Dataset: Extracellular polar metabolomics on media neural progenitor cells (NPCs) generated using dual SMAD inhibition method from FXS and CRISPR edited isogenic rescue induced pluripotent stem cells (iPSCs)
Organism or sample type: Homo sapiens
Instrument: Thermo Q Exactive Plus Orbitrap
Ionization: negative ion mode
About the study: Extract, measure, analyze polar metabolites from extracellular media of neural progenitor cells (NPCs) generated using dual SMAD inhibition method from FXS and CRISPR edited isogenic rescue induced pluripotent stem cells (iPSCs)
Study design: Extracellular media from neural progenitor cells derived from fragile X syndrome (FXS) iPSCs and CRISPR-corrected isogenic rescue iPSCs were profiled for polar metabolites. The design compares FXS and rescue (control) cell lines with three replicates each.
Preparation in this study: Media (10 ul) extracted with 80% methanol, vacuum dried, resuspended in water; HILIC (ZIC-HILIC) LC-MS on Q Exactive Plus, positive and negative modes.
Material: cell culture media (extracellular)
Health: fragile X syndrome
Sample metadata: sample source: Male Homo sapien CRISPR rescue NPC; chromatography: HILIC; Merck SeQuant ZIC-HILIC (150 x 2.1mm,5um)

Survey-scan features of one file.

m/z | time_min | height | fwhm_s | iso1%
131.035 | 4.79 | 1.5e6 | 4 | 9
134.046 | 4.81 | 4.4e6 | 6 | -
338.037 | 4.81 | 2.3e6 | 17 | 12
237.124 | 4.81 | 1.0e6 | 155 | -
164.071 | 4.83 | 3.0e7 | 16 | 10
147.044 | 4.83 | 1.3e6 | 16 | -
107.035 | 4.86 | 6.2e6 | 16 | -
131.035 | 4.86 | 1.3e6 | 9 | -
89.023 | 4.95 | 8.1e6 | 6 | -
134.046 | 4.95 | 4.6e6 | 4 | -
154.946 | 4.98 | 2.7e6 | 6 | -
94.979 | 5.00 | 1.6e7 | 10 | -
95.979 | 5.00 | 9.2e5 | 30 | -
192.087 | 5.00 | 8.2e5 | 44 | 11
353.049 | 5.01 | 7.6e5 | 6 | -
232.924 | 5.03 | 1.6e6 | 49 | -
76.969 | 5.05 | 4.8e6 | 44 | -
131.035 | 5.07 | 1.0e6 | 6 | -
172.957 | 5.10 | 7.4e6 | 26 | -
154.946 | 5.10 | 3.3e6 | 14 | -
173.957 | 5.10 | 8.7e5 | 24 | -
156.962 | 5.12 | 1.7e6 | 13 | -
89.026 | 5.12 | 1.5e6 | 4 | -
89.032 | 5.12 | 8.6e5 | 6 | -
270.976 | 5.12 | 1.6e6 | 11 | -
91.027 | 5.14 | 2.1e6 | 9 | -
89.023 | 5.17 | 3.1e8 | 7 | -
94.979 | 5.17 | 1.7e7 | 19 | -
187.041 | 5.17 | 1.3e7 | 13 | 6
134.046 | 5.17 | 4.6e6 | 20 | -
221.012 | 5.17 | 3.3e6 | 10 | 5
288.986 | 5.17 | 8.8e5 | 13 | -
80.964 | 5.17 | 7.7e5 | 44 | -
76.969 | 5.19 | 4.6e6 | 6 | -
186.045 | 5.19 | 3.2e6 | 11 | 10
251.071 | 5.19 | 1.8e6 | 13 | -
106.040 | 5.21 | 1.4e7 | 6 | -
90.026 | 5.21 | 9.8e6 | 11 | -
107.035 | 5.21 | 7.6e6 | 16 | -
87.007 | 5.21 | 1.7e6 | 20 | -
131.035 | 5.21 | 1.5e6 | 6 | -
148.051 | 5.21 | 1.2e6 | 7 | -
133.051 | 5.21 | 1.0e6 | 6 | -
125.023 | 5.21 | 1.0e6 | 201 | -
75.007 | 5.24 | 8.7e5 | 16 | -
89.023 | 5.26 | 2.8e8 | 9 | -
89.020 | 5.31 | 1.1e6 | 6 | -
130.086 | 5.33 | 2.9e7 | 34 | 7
106.040 | 5.33 | 1.6e7 | 6 | 6
107.035 | 5.33 | 8.5e6 | 6 | -
132.056 | 5.33 | 4.1e6 | 6 | 8
145.051 | 5.33 | 3.3e6 | 6 | 6
83.024 | 5.33 | 3.0e6 | 4 | -
131.035 | 5.33 | 2.0e6 | 6 | 7
91.029 | 5.33 | 2.0e6 | 6 | -
118.040 | 5.33 | 1.9e6 | 6 | -
157.051 | 5.33 | 1.9e6 | 6 | -
171.067 | 5.33 | 1.7e6 | 6 | -
120.056 | 5.33 | 1.6e6 | 6 | -
134.035 | 5.33 | 1.6e6 | 6 | -
148.051 | 5.33 | 1.4e6 | 6 | -
133.051 | 5.33 | 1.4e6 | 6 | -
105.045 | 5.33 | 1.3e6 | 6 | -
159.067 | 5.33 | 1.2e6 | 6 | -
82.028 | 5.33 | 1.1e6 | 7 | -
136.051 | 5.33 | 1.1e6 | 6 | -
186.078 | 5.33 | 1.0e6 | 6 | -
150.066 | 5.33 | 1.0e6 | 6 | -
147.067 | 5.33 | 9.8e5 | 6 | -
144.056 | 5.33 | 7.9e5 | 6 | -
124.050 | 5.33 | 7.3e5 | 6 | -
161.045 | 5.36 | 2.7e6 | 90 | -
411.057 | 5.36 | 1.7e6 | 7 | 17
82.040 | 5.36 | 8.1e5 | 6 | -
89.023 | 5.43 | 1.2e8 | 13 | -
259.073 | 5.45 | 1.1e6 | 14 | 11
106.040 | 5.47 | 1.0e7 | 7 | -
132.056 | 5.47 | 2.3e6 | 13 | -
76.969 | 5.52 | 5.2e6 | 8 | -
237.206 | 5.52 | 1.6e6 | 14 | -
95.979 | 5.52 | 1.3e6 | 23 | -
237.068 | 5.53 | 1.6e6 | 3 | -
237.118 | 5.53 | 1.5e6 | 6 | -
79.955 | 5.54 | 5.1e6 | 7 | -
107.035 | 5.57 | 4.3e6 | 7 | -
121.051 | 5.57 | 1.4e6 | 4 | -
251.071 | 5.57 | 8.0e5 | 12 | -
237.091 | 5.59 | 1.2e9 | 17 | -
475.190 | 5.59 | 1.6e8 | 14 | 19
239.087 | 5.59 | 5.5e7 | 17 | 10
239.095 | 5.59 | 9.6e6 | 15 | -
238.089 | 5.59 | 7.2e6 | 14 | -
713.290 | 5.62 | 1.6e6 | 13 | 40
477.184 | 5.62 | 1.3e7 | 14 | 22
237.101 | 5.62 | 4.2e6 | 15 | -
79.955 | 5.64 | 5.5e6 | 10 | -
76.969 | 5.64 | 5.4e6 | 6 | -
236.976 | 5.64 | 2.1e6 | 11 | -
131.090 | 5.64 | 1.6e6 | 21 | -
238.094 | 5.64 | 1.0e8 | 17 | -
237.104 | 5.64 | 7.6e6 | 14 | -
497.173 | 5.64 | 2.8e6 | 23 | -
237.210 | 5.64 | 2.0e6 | 17 | -
237.125 | 5.64 | 1.8e6 | 3 | -
237.060 | 5.64 | 1.2e6 | 2 | -
475.226 | 5.64 | 9.8e5 | 14 | -
128.034 | 5.66 | 4.0e7 | 18 | 7
237.111 | 5.66 | 1.7e6 | 17 | -
475.163 | 5.66 | 1.1e6 | 11 | -
240.098 | 5.66 | 8.7e5 | 12 | -
235.076 | 5.67 | 4.0e6 | 5 | -
473.174 | 5.67 | 8.4e5 | 4 | -
237.129 | 5.69 | 1.3e6 | 2 | -
237.057 | 5.69 | 1.3e6 | 3 | -
91.029 | 5.73 | 9.3e5 | 6 | -
107.035 | 5.76 | 3.9e6 | 6 | -
122.975 | 5.76 | 2.9e6 | 11 | -
109.039 | 5.76 | 1.9e6 | 7 | -
105.045 | 5.76 | 7.7e5 | 20 | -
79.955 | 5.78 | 2.4e6 | 7 | -
89.023 | 5.80 | 1.7e7 | 7 | -
134.046 | 5.80 | 4.7e6 | 7 | -
161.045 | 5.80 | 3.0e6 | 8 | -
148.043 | 5.80 | 2.6e6 | 14 | -
106.040 | 5.85 | 1.0e7 | 7 | 6
107.035 | 5.85 | 5.7e6 | 14 | 5
203.082 | 5.85 | 2.9e6 | 16 | -
145.051 | 5.85 | 2.8e6 | 13 | 10
132.056 | 5.85 | 2.7e6 | 43 | 9
109.039 | 5.85 | 2.4e6 | 17 | 6
83.024 | 5.85 | 2.1e6 | 11 | -
91.029 | 5.85 | 1.4e6 | 14 | -
121.051 | 5.85 | 1.1e6 | 6 | -
82.028 | 5.85 | 1.1e6 | 11 | -
131.035 | 5.85 | 1.0e6 | 6 | -
157.051 | 5.85 | 9.8e5 | 6 | -
92.024 | 5.85 | 9.7e5 | 7 | -
120.056 | 5.85 | 9.1e5 | 14 | -
134.035 | 5.85 | 9.0e5 | 14 | -
136.050 | 5.85 | 8.9e5 | 13 | -
122.035 | 5.85 | 8.4e5 | 14 | -
159.067 | 5.85 | 7.8e5 | 13 | -
133.051 | 5.85 | 7.6e5 | 4 | -
80.964 | 5.85 | 7.6e5 | 13 | -
186.078 | 5.85 | 7.5e5 | 6 | 10
95.979 | 5.87 | 1.2e6 | 6 | -
94.979 | 5.90 | 2.1e7 | 20 | -
118.040 | 5.94 | 1.2e6 | 13 | -
125.023 | 5.94 | 1.1e6 | 45 | -
130.040 | 5.94 | 9.6e5 | 14 | -
94.979 | 5.97 | 2.5e7 | 4 | -
89.023 | 5.97 | 1.4e7 | 6 | -
76.969 | 5.97 | 7.0e6 | 20 | -
411.057 | 5.97 | 6.0e6 | 16 | 16
161.045 | 5.97 | 3.0e6 | 6 | -
146.045 | 5.97 | 1.1e6 | 14 | 7
124.990 | 5.97 | 1.1e6 | 11 | -
121.051 | 5.97 | 1.0e6 | 7 | -
171.067 | 5.97 | 8.9e5 | 14 | -
75.007 | 5.97 | 8.7e5 | 35 | -
154.946 | 5.99 | 2.4e6 | 6 | -
134.046 | 6.04 | 5.0e6 | 9 | -
89.023 | 6.06 | 1.4e7 | 11 | -
489.034 | 6.06 | 2.3e6 | 16 | 22
75.007 | 6.06 | 7.9e5 | 6 | -
161.045 | 6.09 | 3.1e6 | 33 | -
76.969 | 6.11 | 7.4e6 | 9 | -
94.979 | 6.18 | 2.5e7 | 10 | -
134.046 | 6.21 | 4.9e6 | 7 | -
83.024 | 6.21 | 1.9e6 | 29 | -
75.007 | 6.21 | 8.5e5 | 61 | -
113.023 | 6.21 | 7.4e5 | 31 | -
154.946 | 6.23 | 4.6e6 | 14 | -
217.071 | 6.23 | 1.1e6 | 16 | 10
96.976 | 6.23 | 1.0e6 | 38 | -
129.055 | 6.25 | 8.0e5 | 19 | 8
87.007 | 6.25 | 7.9e5 | 76 | -
89.023 | 6.28 | 1.1e7 | 10 | -
76.969 | 6.28 | 7.1e6 | 7 | -
134.046 | 6.28 | 5.2e6 | 7 | -
120.065 | 6.28 | 9.3e5 | 7 | -
82.028 | 6.33 | 9.0e5 | 23 | -
76.969 | 6.35 | 7.2e6 | 6 | -
191.019 | 6.35 | 1.4e6 | 16 | 7
106.980 | 6.35 | 9.0e5 | 39 | -
131.034 | 6.35 | 7.6e5 | 33 | -
94.979 | 6.37 | 2.7e7 | 13 | -
129.018 | 6.37 | 2.0e6 | 13 | 6
116.070 | 6.44 | 3.0e7 | 14 | 6
166.053 | 6.44 | 1.3e6 | 93 | 9
89.023 | 6.47 | 1.0e7 | 9 | -
76.969 | 6.47 | 7.0e6 | 9 | -
134.046 | 6.47 | 4.9e6 | 9 | -
154.946 | 6.47 | 4.9e6 | 7 | -
91.029 | 6.47 | 9.0e5 | 16 | -
114.055 | 6.54 | 1.1e6 | 6 | -
122.975 | 6.56 | 4.0e6 | 50 | -
94.979 | 6.59 | 2.6e7 | 9 | -
89.023 | 6.59 | 9.5e6 | 9 | -
154.946 | 6.59 | 5.3e6 | 9 | -
76.969 | 6.64 | 7.8e6 | 9 | -
95.979 | 6.64 | 1.6e6 | 47 | -
83.024 | 6.66 | 1.4e6 | 10 | -
125.023 | 6.66 | 1.3e6 | 54 | -
94.979 | 6.68 | 2.7e7 | 4 | -
114.055 | 6.71 | 2.1e7 | 14 | 6
76.969 | 6.71 | 7.5e6 | 11 | -
237.124 | 6.73 | 8.9e5 | 76 | 17
89.023 | 6.75 | 8.5e6 | 13 | -
192.087 | 6.75 | 2.1e6 | 34 | -
180.066 | 6.78 | 2.9e7 | 14 | 10
354.032 | 6.78 | 5.7e6 | 13 | 14
383.123 | 6.78 | 1.9e6 | 13 | 20
91.029 | 6.80 | 1.0e6 | 4 | -
131.035 | 6.80 | 9.5e5 | 6 | -
134.046 | 6.83 | 4.9e6 | 9 | -
122.975 | 6.85 | 3.0e6 | 20 | 3
130.086 | 6.85 | 1.3e6 | 30 | -
96.976 | 6.85 | 1.0e6 | 40 | -
91.029 | 6.85 | 8.5e5 | 10 | -
76.969 | 6.87 | 7.5e6 | 6 | -
170.996 | 6.87 | 8.8e5 | 79 | -
134.046 | 6.92 | 4.8e6 | 7 | -
95.979 | 6.94 | 1.5e6 | 44 | -
106.980 | 6.94 | 1.1e6 | 34 | -
172.957 | 6.97 | 1.6e7 | 70 | -
106.040 | 6.99 | 1.1e7 | 10 | 5
107.035 | 6.99 | 6.5e6 | 11 | 4
109.039 | 6.99 | 2.5e6 | 13 | 6
145.051 | 6.99 | 2.5e6 | 10 | -
173.957 | 6.99 | 1.6e6 | 70 | 15
148.051 | 6.99 | 1.1e6 | 11 | -
157.051 | 6.99 | 1.1e6 | 10 | -
122.035 | 6.99 | 9.9e5 | 10 | -
163.062 | 6.99 | 9.3e5 | 10 | -
136.051 | 6.99 | 9.2e5 | 10 | -
92.024 | 6.99 | 8.6e5 | 10 | -
76.969 | 7.02 | 7.8e6 | 10 | -
89.023 | 7.02 | 7.7e6 | 17 | -
83.024 | 7.02 | 2.3e6 | 9 | -
292.892 | 7.02 | 1.3e6 | 67 | -
82.028 | 7.02 | 9.6e5 | 10 | -
310.902 | 7.02 | 8.9e5 | 31 | -
118.040 | 7.06 | 1.5e6 | 10 | -
121.051 | 7.06 | 1.3e6 | 10 | -
134.035 | 7.06 | 1.2e6 | 10 | -
120.056 | 7.06 | 1.2e6 | 10 | -
130.040 | 7.06 | 1.1e6 | 10 | -
171.067 | 7.06 | 1.1e6 | 10 | -
133.051 | 7.06 | 9.9e5 | 10 | -
105.045 | 7.06 | 8.8e5 | 10 | -
159.067 | 7.06 | 8.4e5 | 10 | -
121.040 | 7.06 | 7.7e5 | 94 | -
76.969 | 7.09 | 7.1e6 | 7 | -
154.946 | 7.09 | 6.4e6 | 30 | -
174.954 | 7.11 | 1.1e6 | 70 | -
113.023 | 7.11 | 7.7e5 | 34 | -
135.029 | 7.13 | 1.1e7 | 11 | 5
134.046 | 7.13 | 4.9e6 | 17 | -
122.975 | 7.13 | 2.3e6 | 6 | -
101.023 | 7.13 | 9.9e5 | 309 | -
290.088 | 7.14 | 1.8e6 | 11 | 12
94.979 | 7.16 | 2.8e7 | 9 | -
76.969 | 7.18 | 7.3e6 | 11 | -
83.024 | 7.21 | 1.2e6 | 20 | -
130.086 | 7.21 | 1.1e6 | 20 | -
80.915 | 7.33 | 2.5e6 | 11 | -
78.918 | 7.33 | 2.1e6 | 14 | -
94.979 | 7.35 | 1.8e7 | 20 | -
135.029 | 7.37 | 8.9e6 | 6 | 5
165.040 | 7.37 | 3.1e6 | 11 | 5
134.046 | 7.40 | 5.8e6 | 9 | 7
76.969 | 7.40 | 4.8e6 | 17 | -
208.934 | 7.42 | 1.2e7 | 21 | -
210.931 | 7.42 | 5.2e6 | 21 | -
209.934 | 7.42 | 1.2e6 | 23 | -
162.842 | 7.42 | 8.6e5 | 19 | -
164.839 | 7.42 | 7.9e5 | 17 | -
312.909 | 7.43 | 9.6e5 | 13 | -
330.919 | 7.47 | 9.8e5 | 13 | 25
284.049 | 7.49 | 1.4e6 | 12 | -
258.921 | 7.49 | 9.9e5 | 13 | -
285.046 | 7.50 | 5.4e6 | 13 | 5
217.048 | 7.52 | 4.1e7 | 14 | 7
181.071 | 7.52 | 8.3e6 | 17 | 7
128.891 | 7.52 | 4.6e6 | 13 | 14
96.968 | 7.52 | 2.5e6 | 17 | -
92.927 | 7.52 | 2.1e6 | 16 | -
288.909 | 7.52 | 1.7e6 | 14 | -
94.924 | 7.52 | 1.6e6 | 14 | -
98.966 | 7.52 | 1.1e6 | 17 | -
130.888 | 7.54 | 5.5e6 | 13 | 12
232.924 | 7.54 | 5.2e6 | 13 | -
286.912 | 7.54 | 3.9e6 | 14 | -
406.903 | 7.54 | 1.4e6 | 11 | -
233.924 | 7.54 | 8.0e5 | 13 | 12
310.902 | 7.54 | 7.5e5 | 9 | -
89.023 | 7.59 | 9.9e6 | 7 | -
280.104 | 7.59 | 9.6e5 | 11 | 13
134.046 | 7.61 | 5.0e6 | 7 | -
128.034 | 7.61 | 4.0e6 | 17 | -
117.018 | 7.61 | 3.0e6 | 13 | 7
129.018 | 7.61 | 1.4e6 | 13 | 5
83.024 | 7.61 | 1.3e6 | 9 | -
302.066 | 7.61 | 9.0e5 | 17 | -
160.841 | 7.64 | 8.9e5 | 27 | -
162.838 | 7.64 | 8.7e5 | 27 | -
132.867 | 7.64 | 7.9e5 | 29 | -
369.121 | 7.64 | 8.1e5 | 9 | 13
161.045 | 7.66 | 5.8e6 | 11 | -
197.807 | 7.66 | 1.4e6 | 10 | -
75.007 | 7.66 | 1.1e6 | 30 | -
195.810 | 7.66 | 1.0e6 | 10 | -
199.804 | 7.66 | 8.8e5 | 7 | -
89.023 | 7.68 | 1.1e7 | 10 | -
76.969 | 7.68 | 6.1e6 | 6 | -
85.028 | 7.68 | 1.3e6 | 7 | -
215.032 | 7.71 | 7.1e7 | 20 | 7
74.023 | 7.71 | 7.4e5 | 10 | -
293.010 | 7.74 | 2.5e6 | 10 | 4
95.979 | 7.75 | 1.4e6 | 7 | -
131.034 | 7.78 | 1.8e6 | 17 | -
193.065 | 7.80 | 1.8e6 | 10 | 9
382.075 | 7.80 | 7.9e5 | 13 | 14
106.040 | 7.83 | 8.7e6 | 10 | -
107.035 | 7.83 | 5.8e6 | 10 | 4
85.028 | 7.83 | 2.3e6 | 9 | -
145.051 | 7.83 | 1.8e6 | 10 | -
74.023 | 7.83 | 1.6e6 | 7 | -
121.051 | 7.83 | 1.2e6 | 11 | -
91.029 | 7.83 | 1.1e6 | 11 | -
171.067 | 7.83 | 9.7e5 | 11 | -
90.008 | 7.83 | 9.5e5 | 6 | -
130.040 | 7.83 | 9.5e5 | 6 | -
133.050 | 7.83 | 8.5e5 | 9 | -
118.050 | 7.85 | 2.2e7 | 13 | 5
93.044 | 7.85 | 1.0e6 | 7 | -
298.114 | 7.85 | 4.9e6 | 12 | 14
134.046 | 7.87 | 5.4e6 | 9 | -
94.979 | 7.90 | 3.2e7 | 10 | -
165.040 | 7.90 | 6.5e6 | 13 | 5
106.040 | 7.90 | 3.5e6 | 6 | -
125.023 | 7.90 | 2.2e6 | 27 | -
95.979 | 7.90 | 1.8e6 | 7 | -
96.976 | 7.90 | 1.1e6 | 30 | -
154.061 | 7.92 | 5.6e7 | 14 | 7
89.023 | 7.92 | 1.2e7 | 7 | -
88.039 | 7.92 | 7.3e6 | 6 | -
71.012 | 7.92 | 5.0e6 | 14 | -
93.045 | 7.92 | 1.1e6 | 9 | -
334.126 | 7.92 | 1.0e6 | 13 | 11
110.071 | 7.92 | 7.5e5 | 14 | -
109.039 | 7.94 | 2.1e6 | 7 | -
136.051 | 7.94 | 9.8e5 | 9 | -
161.045 | 7.97 | 1.1e7 | 18 | -
237.091 | 7.99 | 6.0e6 | 17 | 9
172.957 | 7.99 | 1.6e6 | 26 | -
237.124 | 7.99 | 9.1e5 | 66 | 16
95.013 | 7.99 | 9.0e5 | 18 | -
401.076 | 8.00 | 1.1e6 | 11 | 16
283.030 | 8.00 | 7.7e5 | 14 | -
89.023 | 8.01 | 1.3e7 | 11 | -
71.012 | 8.01 | 7.2e6 | 11 | 4
179.055 | 8.01 | 6.5e6 | 20 | 7
85.028 | 8.01 | 3.5e6 | 13 | 5
143.034 | 8.01 | 3.0e6 | 23 | -
192.087 | 8.01 | 1.9e6 | 21 | -
87.007 | 8.01 | 1.8e6 | 20 | -
119.034 | 8.01 | 1.8e6 | 26 | 5
75.007 | 8.01 | 1.3e6 | 24 | -
118.040 | 8.01 | 9.2e5 | 13 | -
325.184 | 8.01 | 8.6e5 | 21 | -
359.120 | 8.01 | 7.3e5 | 13 | 12
366.109 | 8.02 | 6.5e6 | 16 | -
282.065 | 8.02 | 1.0e6 | 13 | 12
367.105 | 8.04 | 2.7e7 | 16 | 13
113.023 | 8.04 | 1.2e7 | 24 | 6
547.169 | 8.04 | 2.0e6 | 13 | 22
311.169 | 8.04 | 9.3e5 | 21 | 20
73.028 | 8.04 | 8.0e5 | 34 | -
361.008 | 8.04 | 1.1e6 | 20 | -
101.023 | 8.09 | 7.4e6 | 25 | 4
95.979 | 8.09 | 2.4e6 | 8 | -
82.028 | 8.09 | 1.0e6 | 8 | -
145.051 | 8.09 | 8.7e5 | 7 | -
83.012 | 8.09 | 8.5e5 | 16 | -
307.115 | 8.09 | 6.9e6 | 13 | 13
367.082 | 8.09 | 1.1e6 | 10 | -
161.045 | 8.11 | 1.3e7 | 11 | -
76.969 | 8.11 | 1.2e7 | 27 | -
187.072 | 8.11 | 3.0e6 | 11 | -
131.034 | 8.11 | 2.9e6 | 23 | 7
125.023 | 8.11 | 2.4e6 | 30 | 8
96.976 | 8.11 | 1.8e6 | 6 | -
97.028 | 8.11 | 8.2e5 | 44 | -
403.103 | 8.11 | 8.1e5 | 10 | -
385.092 | 8.11 | 7.8e5 | 10 | -
77.968 | 8.11 | 7.7e5 | 77 | -
325.125 | 8.13 | 1.3e7 | 11 | 13
89.023 | 8.16 | 9.5e6 | 4 | -
